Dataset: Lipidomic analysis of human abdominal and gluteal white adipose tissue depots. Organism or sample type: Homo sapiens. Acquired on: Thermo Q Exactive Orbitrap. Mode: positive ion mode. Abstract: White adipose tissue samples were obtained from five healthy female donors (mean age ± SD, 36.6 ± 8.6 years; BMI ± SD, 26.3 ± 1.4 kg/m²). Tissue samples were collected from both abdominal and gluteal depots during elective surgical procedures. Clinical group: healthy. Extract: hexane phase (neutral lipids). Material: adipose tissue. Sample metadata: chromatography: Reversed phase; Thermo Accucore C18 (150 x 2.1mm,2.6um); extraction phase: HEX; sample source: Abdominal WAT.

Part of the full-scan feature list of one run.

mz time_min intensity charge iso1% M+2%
439.1512 16.41 1.8e5 - - -
826.6895 16.45 1.7e6 1 52 -
819.5910 16.45 1.3e6 1 68 25
710.5655 16.45 4.2e5 - - -
885.7208 16.45 4.1e5 1 54 -
710.5788 16.45 3.6e5 - - -
782.6853 16.45 2.7e5 1 53 -
945.7519 16.45 2.3e5 - - -
940.7985 16.50 2.6e5 1 75 -
527.4355 16.50 1.3e5 - - -
369.1257 16.54 5.0e5 1 26 -
857.7176 16.54 1.9e5 - - -
856.7463 16.54 1.5e5 - - -
312.3266 16.54 1.3e5 - - -
843.6481 16.59 1.4e6 1 55 -
859.6226 16.59 3.6e5 1 61 -
600.4685 16.59 1.8e5 - - -
702.8647 16.59 1.6e5 - - -
256.9623 16.59 1.5e5 - - -
692.8358 16.59 1.2e5 - - -
656.6327 16.63 7.4e5 1 45 -
843.7276 16.63 5.5e5 - - -
832.7030 16.63 4.7e5 1 60 -
267.1723 16.63 1.6e5 - - -
518.4065 16.63 1.5e5 - - -
760.6466 16.68 8.5e5 1 53 -
498.9024 16.68 5.4e5 - - -
855.7050 16.68 3.0e5 - - -
765.6035 16.68 2.9e5 - - -
634.8774 16.68 2.2e5 - - -
811.6438 16.68 1.8e5 - - -
370.2958 16.68 1.1e5 - - -
833.6072 16.72 1.2e6 1 56 -
869.6642 16.72 1.2e6 1 70 -
890.7258 16.72 8.1e5 - - -
876.7658 16.72 5.7e5 1 67 -
881.7212 16.72 4.7e5 1 73 -
540.4703 16.72 4.0e5 - - -
902.7812 16.72 3.5e5 1 74 -
885.6382 16.72 3.4e5 1 69 -
907.7375 16.72 2.3e5 1 74 -
909.7505 16.72 1.8e5 - - -
853.7125 16.72 1.5e5 - - -
270.9781 16.77 2.1e5 - - -
824.7326 16.77 1.4e5 - - -
390.3221 16.77 1.3e5 - - -
745.5757 16.82 6.6e5 1 44 -
797.6077 16.82 3.7e5 1 55 -
565.6039 16.82 2.4e5 - - -
536.4390 16.86 1.4e6 1 42 -
719.5601 16.86 3.6e5 1 59 -
791.6190 16.86 2.5e5 - - -
314.1473 16.86 1.7e5 - - -
259.1329 16.86 1.6e5 - - -
478.8447 16.86 1.2e5 - - -
298.3473 16.86 1.2e5 - - -
786.6620 16.91 6.6e5 - - -
650.6461 16.91 6.6e5 1 43 -
732.6171 16.91 5.8e5 1 54 -
737.5756 16.91 5.0e5 - - -
672.6281 16.91 3.7e5 - - -
415.2734 16.91 1.3e5 - - -
832.6538 16.91 1.3e5 - - -
488.3591 16.91 1.3e5 - - -
1054.2991 16.95 1.5e6 1 100 103
327.0086 16.95 7.3e5 - - -
771.5918 16.95 6.9e5 1 49 -
921.6966 16.95 3.6e5 1 54 -
515.8928 16.95 2.6e5 - - -
874.6898 16.95 1.5e5 - - -
809.6555 16.95 1.5e5 - - -
354.8950 16.95 1.4e5 - - -
275.2586 16.95 1.4e5 - - -
493.1229 16.95 1.4e5 - - -
430.9147 16.99 9.3e5 - - -
916.7423 16.99 6.1e5 - - -
420.8858 16.99 5.2e5 - - -
622.6512 16.99 2.5e5 - - -
328.0819 16.99 2.0e5 - - -
939.7668 16.99 2.0e5 - - -
251.0006 16.99 1.6e5 - - -
351.1000 16.99 1.2e5 - - -
885.6945 17.04 5.1e5 1 65 -
913.6715 17.04 4.8e5 1 72 -
891.7293 17.04 4.7e5 - - -
895.6815 17.04 3.6e5 1 64 -
744.6548 17.04 3.4e5 - - -
537.3962 17.04 1.8e5 - - -
410.8570 17.04 1.7e5 - - -
685.4369 17.04 1.4e5 - - -
807.6490 17.08 1.0e6 1 55 -
861.6377 17.08 9.1e5 1 59 -
362.9269 17.08 8.1e5 - - -
329.0056 17.08 7.4e5 - - -
947.7106 17.08 5.5e5 1 68 -
447.9049 17.08 3.9e5 - - -
823.6237 17.08 2.5e5 - - -
920.7718 17.08 1.8e5 - - -
760.2219 17.08 1.3e5 - - -
942.7549 17.13 1.1e6 1 68 -
